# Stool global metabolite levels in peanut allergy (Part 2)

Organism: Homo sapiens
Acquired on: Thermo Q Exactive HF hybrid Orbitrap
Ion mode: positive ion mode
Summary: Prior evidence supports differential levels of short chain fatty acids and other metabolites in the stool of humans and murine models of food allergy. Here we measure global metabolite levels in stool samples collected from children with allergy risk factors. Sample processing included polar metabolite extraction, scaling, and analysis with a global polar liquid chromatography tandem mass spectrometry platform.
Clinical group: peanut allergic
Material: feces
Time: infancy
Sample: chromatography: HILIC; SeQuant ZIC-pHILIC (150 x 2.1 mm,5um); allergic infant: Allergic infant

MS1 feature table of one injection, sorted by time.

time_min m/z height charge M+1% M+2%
3.92 90.0557 2.3e5 - - -
3.92 151.0962 1.8e5 - - -
3.92 300.0788 1.6e5 - - -
3.92 266.1036 1.4e5 - - -
3.92 240.1240 1.3e5 - - -
3.92 507.2815 1.3e5 - - -
3.92 347.2168 1.2e5 - - -
3.95 188.1287 5.0e5 - - -
3.95 213.1594 4.1e5 - - -
3.95 466.1983 3.7e5 - - -
3.95 324.1622 2.6e5 - - -
3.95 300.0814 2.1e5 - - -
3.95 236.0904 1.9e5 - - -
3.95 194.0812 1.7e5 - - -
3.95 264.1234 1.4e5 - - -
3.97 211.1159 3.5e5 - - -
3.97 295.1638 2.9e5 - - -
3.97 274.1829 1.9e5 - - -
4.00 100.1129 6.3e5 - - -
4.00 211.1075 5.6e5 - - -
4.00 203.1386 3.1e5 - - -
4.00 295.1665 2.9e5 - - -
4.00 169.0977 2.7e5 - - -
4.00 100.1371 2.6e5 - - -
4.00 74.0971 2.6e5 - - -
4.03 195.1233 8.3e5 - - -
4.03 245.1000 4.4e5 - - -
4.03 345.1432 1.5e5 - - -
4.05 201.1500 6.4e5 - - -
4.05 77.7566 1.5e5 - - -
4.08 95.0609 5.2e5 - - -
4.10 196.0970 6.0e5 - - -
4.10 174.0585 4.2e5 - - -
4.10 272.0857 4.1e5 - - -
4.10 70.6936 1.8e5 - - -
4.10 98.0603 1.6e5 - - -
4.13 163.0842 3.9e5 - - -
4.13 236.0942 2.3e5 - - -
4.13 107.8721 2.0e5 - - -
4.13 96.2219 1.9e5 - - -
